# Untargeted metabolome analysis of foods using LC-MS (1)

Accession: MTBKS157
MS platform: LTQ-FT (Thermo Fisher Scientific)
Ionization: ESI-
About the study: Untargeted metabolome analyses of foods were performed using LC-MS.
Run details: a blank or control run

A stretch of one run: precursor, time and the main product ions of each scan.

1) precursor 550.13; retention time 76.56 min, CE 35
strong (>30%): 514.50 508.55 505.59 503.79 454.20 437.13 219.93 201.71
medium (5-30%): 532.07 528.17 504.48 487.97 482.21 468.38 366.02 337.37 311.81 243.81

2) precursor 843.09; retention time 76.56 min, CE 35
strong (>30%): 825.22 824.46 811.03 799.96 799.30 797.35 788.66 784.31 714.46
medium (5-30%): 817.55 815.01 746.66 729.46 694.76 556.93 512.47

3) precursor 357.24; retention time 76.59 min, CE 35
strong (>30%): 339.21
medium (5-30%): 341.30 323.40 313.11
weak (<5%): 321.92 315.26 299.20 297.24 285.23 257.23 255.29 214.87

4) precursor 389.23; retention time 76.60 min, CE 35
strong (>30%): 372.27 371.21 289.41 275.35 261.18 219.22
medium (5-30%): 373.21 369.39 360.92 357.53 355.68 353.26 345.21 342.81 329.17 327.15 315.31 301.22 287.41 285.10 247.32 245.07 233.23 231.10 217.23 201.23 191.21 159.28

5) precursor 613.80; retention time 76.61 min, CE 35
strong (>30%): 598.89 596.50 595.76 567.21 551.36 370.15
medium (5-30%): 606.85 604.96 604.05 590.70 578.78 577.82 570.38 569.29 552.14 545.18 539.78 529.94 525.39 517.35 498.34 483.38 482.44 456.59 448.05 424.28 412.20 257.53

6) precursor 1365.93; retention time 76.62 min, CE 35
strong (>30%): 1339.21 1335.05

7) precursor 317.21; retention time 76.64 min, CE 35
strong (>30%): 299.23

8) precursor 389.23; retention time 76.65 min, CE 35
strong (>30%): 371.16 275.31 261.19 247.19
medium (5-30%): 373.32 372.00 353.29 345.23 343.52 342.82 339.47 329.19 315.59 303.21 301.17 292.77 289.16 233.09 219.31 213.28 199.22 185.16 172.83 170.97
weak (<5%): 372.62 299.27 273.23 205.02

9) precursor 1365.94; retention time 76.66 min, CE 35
strong (>30%): 1300.03

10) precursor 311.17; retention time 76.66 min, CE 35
strong (>30%): 293.36 183.01
medium (5-30%): 311.35 267.16 264.95 253.24 249.20 239.12 198.12 197.10 183.98
weak (<5%): 292.66 283.06 269.57 247.16 243.31 241.34 237.34 227.16 224.95 211.98 171.18 170.08 98.75

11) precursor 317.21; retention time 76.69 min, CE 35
strong (>30%): 299.24
weak (<5%): 301.43

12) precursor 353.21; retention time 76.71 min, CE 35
strong (>30%): 335.26
medium (5-30%): 337.19 336.25 309.19 259.38
weak (<5%): 324.94 321.28 317.91 317.20 306.93 289.58 285.21 227.02

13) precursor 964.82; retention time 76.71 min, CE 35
strong (>30%): 946.74 928.47 918.19 854.85
medium (5-30%): 916.17 895.35 563.28

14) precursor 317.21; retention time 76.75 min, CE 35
strong (>30%): 299.24
weak (<5%): 301.34

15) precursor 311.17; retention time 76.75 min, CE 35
strong (>30%): 293.15 182.96
medium (5-30%): 311.26 267.14 265.07 249.14 247.23 243.08 240.35 199.21 197.99 197.11 183.99 170.00
weak (<5%): 295.27 293.85 270.80 268.07 257.05 255.38 239.37 211.90 166.92 118.93

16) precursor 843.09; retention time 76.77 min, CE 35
strong (>30%): 825.01 824.13 818.13 807.72 708.78
medium (5-30%): 797.17 796.21 661.20 483.33 399.33
weak (<5%): 754.54

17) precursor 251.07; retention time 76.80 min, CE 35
strong (>30%): 251.18
medium (5-30%): 235.08 232.99 223.17 209.12 207.19 206.56 195.10 149.02
weak (<5%): 230.39 224.15 220.93 215.04 207.96 205.07 187.15 183.22 181.10 179.22 174.06 153.04 146.05 137.25 108.90 99.11 97.96 94.91 84.93

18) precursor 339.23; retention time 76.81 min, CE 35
strong (>30%): 321.26 183.00
medium (5-30%): 323.36 322.48 295.17 184.00
weak (<5%): 339.30 293.14 275.31 271.21 197.13 170.17

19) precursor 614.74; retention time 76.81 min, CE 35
strong (>30%): 614.75 605.96 597.01 593.71 591.97 578.35 570.44 569.57 568.23 566.55 554.69 542.32 459.04
medium (5-30%): 611.81 568.91 550.51 549.47 546.26 531.52 501.44 484.49 477.98 456.81 456.16 444.85 443.78 361.18 303.32

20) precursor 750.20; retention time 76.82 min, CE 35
strong (>30%): 737.39 732.26 726.66 714.42
medium (5-30%): 750.27 741.34 735.53 734.54 703.79 693.08 685.87 657.08 652.09 642.05 634.42 560.07 539.92 464.72 457.58 417.31 405.59 375.24 331.36

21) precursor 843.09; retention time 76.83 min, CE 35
strong (>30%): 825.24 796.39 781.55 747.33 663.22 660.72 547.17 512.35
medium (5-30%): 842.70 840.61 820.00 806.13 779.36 755.09 754.19 753.17 728.75 707.15 700.15 557.01 481.40 415.99 242.16

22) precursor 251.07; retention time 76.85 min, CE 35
strong (>30%): 251.09
medium (5-30%): 233.04 223.20 222.40 209.22 207.06
weak (<5%): 236.25 234.96 225.40 220.16 214.62 208.03 206.30 195.33 194.12 193.26 183.09 180.87 179.17 169.11 163.84 156.06 155.19 132.83 124.15 96.94 95.08

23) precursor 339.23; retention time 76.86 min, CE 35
strong (>30%): 321.23
medium (5-30%): 323.26 295.10 184.07 182.98
weak (<5%): 303.47 293.29 291.32 275.15 271.33 211.09 197.06

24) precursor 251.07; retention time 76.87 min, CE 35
strong (>30%): 251.34 223.13 209.25 208.48 207.32 195.32
medium (5-30%): 237.08 236.08 234.21 233.05 224.02 221.82 215.48 210.04 205.86 197.06 193.03 181.15 170.15 155.98 154.91 96.88 95.90 79.95

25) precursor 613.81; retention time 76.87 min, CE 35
strong (>30%): 604.14 596.25 595.22 577.37 567.29 545.03 511.57 483.79 477.51
medium (5-30%): 574.90 569.30 568.30 553.18 550.45 542.20 537.30 529.18 516.23 513.92 489.33 433.12 426.80 378.86 354.26 352.31 339.10 313.09 225.27

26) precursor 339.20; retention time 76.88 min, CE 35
strong (>30%): 321.26
medium (5-30%): 323.33 295.17 183.03
weak (<5%): 339.48 303.30 291.15 230.07 196.96 183.96

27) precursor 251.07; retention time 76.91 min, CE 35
strong (>30%): 251.10
medium (5-30%): 233.20 223.17 222.14 209.23 207.97 207.05 195.15 193.19
weak (<5%): 248.36 235.00 224.28 221.08 219.66 214.94 211.21 210.13 189.18 181.00 180.23 179.30 177.09 169.30 149.16 109.97

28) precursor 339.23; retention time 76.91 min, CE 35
strong (>30%): 321.31 183.00
medium (5-30%): 323.31 295.22 275.17 197.00 184.16
weak (<5%): 322.09 291.32 279.24 226.53 191.20

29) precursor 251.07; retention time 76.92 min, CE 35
strong (>30%): 251.22 223.17 210.12 209.20 208.08 206.92 195.25
medium (5-30%): 237.40 236.25 234.11 233.29 225.22 224.08 216.97 194.05 189.81 188.44 182.06 180.97 78.64
weak (<5%): 222.06

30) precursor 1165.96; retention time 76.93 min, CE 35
strong (>30%): 1005.96
medium (5-30%): 905.76
weak (<5%): 962.68 906.42 658.49

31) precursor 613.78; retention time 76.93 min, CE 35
strong (>30%): 599.28 595.42 567.19 546.12 517.19 514.31 458.39
medium (5-30%): 604.18 593.90 578.46 575.95 570.78 564.15 555.37 552.12 541.97 539.84 508.56 494.72 489.38 459.80 383.88 369.36 361.11 351.29 269.85 243.33 221.29

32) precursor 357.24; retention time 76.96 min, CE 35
strong (>30%): 339.30
medium (5-30%): 341.34 323.31 285.17
weak (<5%): 340.38 315.43 314.40 313.34 299.18 295.04 271.05 256.84 243.25 215.40 201.12 173.14

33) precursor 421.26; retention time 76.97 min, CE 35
strong (>30%): 403.38 376.99 375.28 357.30 325.12
medium (5-30%): 415.21 414.05 404.55 383.11 377.96 374.52 373.15 363.78 353.44 349.15 345.21 339.55 316.46 293.27 251.11 247.12 229.33 172.97 170.93 164.89 152.68

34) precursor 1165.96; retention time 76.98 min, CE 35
strong (>30%): 1006.03
medium (5-30%): 1147.00 906.05
weak (<5%): 1147.87 1137.36 1009.97

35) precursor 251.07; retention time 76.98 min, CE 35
strong (>30%): 251.08 234.99 232.99 209.26 208.27 195.26
medium (5-30%): 237.03 234.35 224.20 222.34 217.29 210.10 207.13 196.36 188.19 182.22 181.36 167.63 166.18 96.89
weak (<5%): 162.97

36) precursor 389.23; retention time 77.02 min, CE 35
strong (>30%): 371.24
medium (5-30%): 372.19 370.27 369.18 353.29 345.21 343.14 333.17 329.36 309.31 303.37 301.29 289.22 287.13 275.12 261.19 247.10 233.07 229.23 187.26 185.10 156.91
weak (<5%): 350.97 338.87 295.28 219.03 171.09 162.85

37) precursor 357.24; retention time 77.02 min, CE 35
strong (>30%): 339.34
medium (5-30%): 341.28 323.22
weak (<5%): 321.27 314.46 313.32 271.26 259.35 243.18

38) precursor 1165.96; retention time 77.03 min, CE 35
strong (>30%): 1006.09
medium (5-30%): 1166.32 1070.48
weak (<5%): 1119.08 912.95 470.04

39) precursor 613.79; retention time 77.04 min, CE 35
strong (>30%): 598.05 596.44 569.54 517.26 443.02 355.51 297.44 281.74
medium (5-30%): 597.23 595.34 570.36 567.42 540.00 539.13 527.97 379.69 370.22 341.46

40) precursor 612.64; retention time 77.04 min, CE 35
strong (>30%): 595.12 594.04 587.00 581.06 575.57 566.97 565.91 563.69 547.30 518.45 516.38 508.25 281.90 253.80
medium (5-30%): 597.39 573.32 544.31 536.97 529.99 520.99 481.22 468.69 426.18 410.42 391.03 354.42 298.74 285.24

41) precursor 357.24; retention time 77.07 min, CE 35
strong (>30%): 339.26
medium (5-30%): 341.34 323.36 311.30
weak (<5%): 325.49 297.24 285.12 271.24 269.26

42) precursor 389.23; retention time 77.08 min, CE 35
strong (>30%): 372.17 371.21 343.15 289.22 275.26
medium (5-30%): 373.25 366.86 361.99 361.00 345.20 337.14 329.18 327.32 303.26 301.23 292.78 273.14 261.23 245.16 233.15 219.13 205.27 201.08 191.04 187.16 173.07 152.86 143.07

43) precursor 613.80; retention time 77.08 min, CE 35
strong (>30%): 609.06 596.28 595.19 585.00 583.55 546.40 518.31 460.06
medium (5-30%): 570.36 569.16 568.28 555.22 554.07 550.06 547.19 479.75 457.18 417.39 385.92 370.19 360.83 315.88 282.38 269.23 217.38
weak (<5%): 527.25

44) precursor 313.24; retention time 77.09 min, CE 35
strong (>30%): 295.23
medium (5-30%): 297.17 293.29 270.37 269.17 267.36 253.37 251.33 227.03 198.99 186.10
weak (<5%): 313.57 277.30 249.43 243.13 239.23 201.26 196.90 194.93 185.27 182.89

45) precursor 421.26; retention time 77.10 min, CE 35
strong (>30%): 403.23 384.77 374.88 355.13 349.11 343.40 339.30 325.36 273.20
medium (5-30%): 389.18 384.10 380.98 379.12 377.18 367.24 364.52 357.26 349.95 347.18 329.25 320.26 318.50 309.12 308.38 241.28 159.09 148.93
weak (<5%): 385.52

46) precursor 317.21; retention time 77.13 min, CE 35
strong (>30%): 299.26
weak (<5%): 301.26

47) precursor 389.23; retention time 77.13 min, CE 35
strong (>30%): 371.33
medium (5-30%): 374.32 373.40 372.44 353.27 342.77 334.89 330.83 329.37 315.30 303.36 289.22 275.36 261.21 258.04 247.08 233.22 227.17 219.05 185.07 177.13 173.04 157.15 143.13
weak (<5%): 344.66 301.13 271.24 187.05

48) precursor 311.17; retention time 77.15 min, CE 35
strong (>30%): 293.33 183.00
medium (5-30%): 311.28 267.35 266.73 249.26 247.34 238.91 225.14 196.97 184.12 170.09
weak (<5%): 283.44 265.51 253.33 243.00 213.00 211.08 209.14 199.09 198.07 110.06

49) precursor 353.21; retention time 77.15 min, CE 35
strong (>30%): 335.33
medium (5-30%): 337.39 309.44 295.25 259.23
weak (<5%): 338.46 285.11 283.32 253.01 227.39 212.02

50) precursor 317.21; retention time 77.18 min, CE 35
strong (>30%): 299.24
weak (<5%): 301.23

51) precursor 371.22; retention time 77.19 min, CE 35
strong (>30%): 353.33
medium (5-30%): 335.22
weak (<5%): 355.21 339.43 327.24 325.14 305.17
